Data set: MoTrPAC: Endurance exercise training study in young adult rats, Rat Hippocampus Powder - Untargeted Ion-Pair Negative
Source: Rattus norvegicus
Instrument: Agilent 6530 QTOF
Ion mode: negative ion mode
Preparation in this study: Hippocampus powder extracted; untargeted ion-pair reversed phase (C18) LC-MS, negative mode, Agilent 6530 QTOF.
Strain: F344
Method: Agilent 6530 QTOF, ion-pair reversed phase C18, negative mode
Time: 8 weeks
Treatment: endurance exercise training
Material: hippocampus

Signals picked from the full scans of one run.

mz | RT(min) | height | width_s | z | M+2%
826.787 | 15.10 | 3.0e3 | 15 | - | -
342.265 | 15.10 | 2.7e3 | 5 | - | -
571.854 | 15.10 | 2.6e3 | 17 | - | -
822.612 | 15.10 | 1.9e3 | 23 | - | -
130.945 | 15.10 | 1.9e3 | 15 | - | -
307.195 | 15.10 | 1.8e3 | 6 | - | -
934.043 | 15.10 | 1.5e3 | 11 | - | -
585.456 | 15.10 | 1.0e3 | 6 | - | -
711.382 | 15.12 | 1.6e3 | 8 | - | -
824.609 | 15.12 | 1.1e3 | 16 | - | -
1052.654 | 15.13 | 4.1e3 | 6 | 1 | -
544.299 | 15.13 | 3.4e3 | 5 | - | -
1137.631 | 15.13 | 3.0e3 | 6 | - | -
834.534 | 15.13 | 2.9e3 | 7 | 1 | 27
607.262 | 15.13 | 2.9e3 | 7 | - | -
460.307 | 15.13 | 1.5e3 | 7 | - | -
569.320 | 15.13 | 1.2e3 | 10 | - | -
727.374 | 15.13 | 1.1e3 | 14 | - | -
1089.593 | 15.13 | 1.1e3 | 6 | - | -
1004.487 | 15.13 | 1.0e3 | 5 | - | -
679.247 | 15.17 | 4.3e3 | 6 | 1 | -
573.424 | 15.17 | 2.5e3 | 7 | - | -
1004.623 | 15.17 | 1.9e3 | 6 | - | -
381.232 | 15.17 | 1.8e3 | 7 | - | -
919.512 | 15.17 | 1.6e3 | 7 | 1 | -
388.253 | 15.17 | 1.3e3 | 7 | - | -
718.357 | 15.17 | 1.3e3 | 4 | - | -
457.402 | 15.17 | 1.1e3 | 9 | - | -
474.978 | 15.17 | 1.1e3 | 18 | - | -
708.407 | 15.17 | 1.1e3 | 15 | - | -
741.809 | 15.18 | 3.4e3 | 16 | - | -
1081.719 | 15.18 | 2.3e3 | 15 | - | -
657.276 | 15.18 | 1.3e3 | 5 | - | -
714.223 | 15.18 | 1.2e3 | 12 | - | -
390.000 | 15.18 | 1.1e3 | 18 | - | -
656.832 | 15.20 | 2.9e3 | 16 | - | -
425.258 | 15.20 | 1.8e3 | 7 | - | -
231.943 | 15.20 | 1.6e3 | 14 | - | -
741.397 | 15.20 | 1.6e3 | 8 | - | -
502.294 | 15.20 | 1.5e3 | 7 | - | -
801.233 | 15.22 | 2.2e3 | 7 | 1 | -
549.320 | 15.22 | 2.0e3 | 9 | - | -
469.284 | 15.22 | 1.8e3 | 9 | - | -
743.409 | 15.22 | 1.6e3 | 9 | - | -
674.371 | 15.22 | 1.5e3 | 8 | - | -
818.204 | 15.22 | 1.3e3 | 6 | - | -
729.395 | 15.22 | 1.0e3 | 13 | - | -
571.333 | 15.22 | 1.0e3 | 16 | - | -
1008.223 | 15.23 | 4.4e3 | 5 | 1 | -
563.271 | 15.23 | 4.1e3 | 7 | - | -
924.370 | 15.23 | 3.6e3 | 6 | 1 | 15
716.256 | 15.23 | 3.2e3 | 6 | 1 | -
525.319 | 15.23 | 3.1e3 | 10 | - | -
458.350 | 15.23 | 2.7e3 | 7 | - | -
1178.178 | 15.23 | 2.2e3 | 5 | - | -
886.212 | 15.23 | 2.0e3 | 6 | - | -
971.187 | 15.23 | 2.0e3 | 5 | - | -
631.338 | 15.23 | 1.9e3 | 14 | 1 | -
432.217 | 15.23 | 1.7e3 | 7 | - | -
461.319 | 15.23 | 1.5e3 | 6 | - | -
1056.164 | 15.23 | 1.5e3 | 6 | - | -
611.272 | 15.23 | 1.4e3 | 6 | - | -
709.365 | 15.23 | 1.2e3 | 7 | - | -
1141.143 | 15.23 | 1.2e3 | 8 | - | -
946.351 | 15.23 | 1.1e3 | 5 | - | -
398.327 | 15.23 | 1.0e3 | 5 | - | -
481.330 | 15.25 | 3.6e3 | 5 | - | -
1104.681 | 15.25 | 3.4e3 | 5 | 1 | -
1093.201 | 15.25 | 3.3e3 | 5 | 1 | -
527.336 | 15.25 | 2.6e3 | 7 | - | -
1189.660 | 15.25 | 2.5e3 | 4 | - | -
543.326 | 15.25 | 2.4e3 | 8 | - | -
760.427 | 15.25 | 2.0e3 | 6 | - | -
684.408 | 15.25 | 2.0e3 | 9 | 1 | -
999.640 | 15.25 | 1.8e3 | 4 | - | -
568.327 | 15.25 | 1.7e3 | 7 | - | -
628.359 | 15.25 | 1.6e3 | 20 | - | -
750.317 | 15.25 | 1.6e3 | 8 | - | -
460.283 | 15.25 | 1.4e3 | 6 | - | -
720.405 | 15.25 | 1.4e3 | 9 | - | -
723.384 | 15.25 | 1.3e3 | 9 | - | -
566.344 | 15.25 | 1.2e3 | 5 | - | -
399.325 | 15.25 | 1.0e3 | 12 | - | -
526.458 | 15.25 | 1.0e3 | 7 | - | -
687.383 | 15.27 | 2.8e3 | 8 | 1 | -
673.367 | 15.27 | 2.7e3 | 8 | - | -
622.233 | 15.27 | 2.5e3 | 5 | - | -
670.394 | 15.27 | 2.1e3 | 7 | 1 | -
613.288 | 15.27 | 1.9e3 | 8 | - | -
707.211 | 15.27 | 1.8e3 | 4 | - | -
461.290 | 15.27 | 1.7e3 | 10 | - | -
1165.655 | 15.27 | 1.5e3 | 4 | - | -
513.309 | 15.27 | 1.3e3 | 4 | - | -
1023.487 | 15.27 | 1.0e3 | 19 | - | -
537.255 | 15.28 | 4.3e3 | 7 | 1 | -
1004.337 | 15.28 | 4.0e3 | 8 | 1 | -
534.282 | 15.28 | 3.1e3 | 7 | - | -
528.474 | 15.28 | 1.9e3 | 22 | - | -
725.306 | 15.28 | 1.6e3 | 9 | - | -
1126.614 | 15.28 | 1.2e3 | 7 | - | -
529.477 | 15.28 | 1.1e3 | 23 | - | -
616.284 | 15.28 | 1.1e3 | 5 | - | -
956.652 | 15.28 | 1.1e3 | 7 | - | -
227.202 | 15.30 | 4.2e3 | 6 | - | -
1075.693 | 15.30 | 3.3e3 | 12 | - | -
950.388 | 15.30 | 3.1e3 | 6 | 1 | -
1019.649 | 15.30 | 2.5e3 | 7 | 1 | 29
983.210 | 15.30 | 2.5e3 | 11 | - | -
312.177 | 15.30 | 2.5e3 | 8 | - | -
1032.585 | 15.30 | 2.3e3 | 7 | 1 | -
1023.643 | 15.30 | 2.1e3 | 7 | - | -
803.330 | 15.30 | 2.0e3 | 8 | 1 | -
806.500 | 15.30 | 1.9e3 | 8 | - | -
1041.631 | 15.30 | 1.3e3 | 9 | 1 | -
1161.675 | 15.30 | 1.1e3 | 11 | - | -
143.991 | 15.32 | 4.1e3 | 10 | - | -
718.353 | 15.32 | 3.9e3 | 8 | - | -
1134.655 | 15.32 | 3.6e3 | 7 | 1 | 37
540.332 | 15.32 | 3.0e3 | 7 | - | -
530.308 | 15.32 | 1.8e3 | 6 | - | -
807.507 | 15.32 | 1.7e3 | 6 | - | -
605.481 | 15.32 | 1.6e3 | 4 | - | -
820.516 | 15.32 | 1.4e3 | 10 | 1 | -
970.135 | 15.32 | 1.4e3 | 5 | - | -
800.356 | 15.32 | 1.4e3 | 8 | - | -
402.298 | 15.32 | 1.3e3 | 32 | - | -
391.209 | 15.32 | 1.2e3 | 4 | - | -
390.312 | 15.32 | 1.1e3 | 33 | - | -
141.017 | 15.32 | 1.0e3 | 11 | - | -
724.303 | 15.33 | 3.9e3 | 9 | - | -
1131.680 | 15.33 | 2.2e3 | 7 | 1 | 33
441.204 | 15.33 | 2.0e3 | 4 | - | -
894.257 | 15.33 | 1.4e3 | 18 | - | -
381.247 | 15.33 | 1.4e3 | 11 | - | -
1152.163 | 15.35 | 4.7e3 | 11 | 1 | 19
1045.665 | 15.35 | 3.9e3 | 6 | 1 | 16
484.365 | 15.35 | 2.9e3 | 8 | 1 | -
1067.647 | 15.35 | 2.1e3 | 7 | 1 | -
1152.627 | 15.35 | 1.7e3 | 12 | 1 | -
570.334 | 15.35 | 1.4e3 | 29 | - | -
487.341 | 15.35 | 1.3e3 | 10 | - | -
997.202 | 15.35 | 1.2e3 | 6 | - | -
984.215 | 15.35 | 1.1e3 | 16 | - | -
572.317 | 15.37 | 4.9e3 | 7 | 1 | -
806.304 | 15.37 | 2.8e3 | 9 | 1 | -
1030.353 | 15.37 | 2.8e3 | 8 | 1 | 24
809.279 | 15.37 | 2.5e3 | 11 | 1 | -
560.325 | 15.37 | 2.4e3 | 13 | - | -
644.309 | 15.37 | 2.2e3 | 20 | - | -
569.341 | 15.37 | 1.9e3 | 10 | - | -
719.356 | 15.37 | 1.6e3 | 10 | - | -
1143.580 | 15.37 | 1.5e3 | 6 | - | -
485.281 | 15.37 | 1.5e3 | 4 | - | -
742.271 | 15.37 | 1.4e3 | 17 | - | -
891.285 | 15.37 | 1.3e3 | 7 | - | -
351.221 | 15.37 | 1.2e3 | 6 | - | -
309.205 | 15.37 | 1.2e3 | 9 | - | -
205.083 | 15.37 | 1.2e3 | 13 | - | -
1058.604 | 15.38 | 2.3e3 | 6 | 1 | 25
818.203 | 15.38 | 1.8e3 | 11 | - | -
566.364 | 15.38 | 1.5e3 | 6 | - | -
560.298 | 15.40 | 3.3e3 | 16 | 1 | -
648.249 | 15.40 | 3.2e3 | 7 | 1 | -
1076.694 | 15.40 | 2.7e3 | 5 | - | -
421.237 | 15.40 | 2.1e3 | 6 | - | -
358.242 | 15.40 | 1.2e3 | 5 | - | -
696.408 | 15.40 | 1.1e3 | 5 | - | -
389.309 | 15.41 | 3.1e3 | 38 | - | -
747.343 | 15.41 | 2.2e3 | 9 | - | -
733.226 | 15.41 | 2.1e3 | 9 | 1 | -
748.549 | 15.41 | 1.6e3 | 7 | 1 | -
903.182 | 15.41 | 1.4e3 | 8 | - | -
1071.678 | 15.41 | 1.2e3 | 8 | 1 | -
1160.672 | 15.41 | 1.2e3 | 7 | - | -
827.249 | 15.41 | 1.1e3 | 19 | 1 | -
713.399 | 15.41 | 1.0e3 | 11 | - | -
529.313 | 15.43 | 3.6e3 | 7 | - | -
750.317 | 15.43 | 2.6e3 | 8 | - | -
1084.619 | 15.43 | 1.9e3 | 7 | 1 | -
472.004 | 15.43 | 1.8e3 | 6 | - | -
835.294 | 15.43 | 1.3e3 | 7 | - | -
435.252 | 15.43 | 1.3e3 | 13 | - | -
829.344 | 15.43 | 1.1e3 | 7 | - | -
633.353 | 15.45 | 4.4e3 | 7 | 1 | -
630.376 | 15.45 | 2.5e3 | 10 | 1 | -
506.325 | 15.45 | 1.9e3 | 8 | - | -
1101.705 | 15.45 | 1.6e3 | 7 | 1 | -
774.565 | 15.45 | 1.6e3 | 8 | 1 | -
395.247 | 15.45 | 1.5e3 | 4 | - | -
907.537 | 15.45 | 1.4e3 | 4 | 1 | -
1169.596 | 15.45 | 1.1e3 | 6 | - | -
1178.178 | 15.46 | 4.5e3 | 10 | 1 | -
491.240 | 15.46 | 4.2e3 | 6 | - | -
494.214 | 15.46 | 3.5e3 | 6 | 1 | -
511.304 | 15.46 | 3.4e3 | 5 | 1 | -
933.558 | 15.46 | 2.5e3 | 5 | 1 | -
729.385 | 15.46 | 1.8e3 | 7 | 1 | -
576.216 | 15.46 | 1.8e3 | 6 | - | -
832.318 | 15.46 | 1.7e3 | 10 | - | -
338.195 | 15.46 | 1.6e3 | 9 | - | -
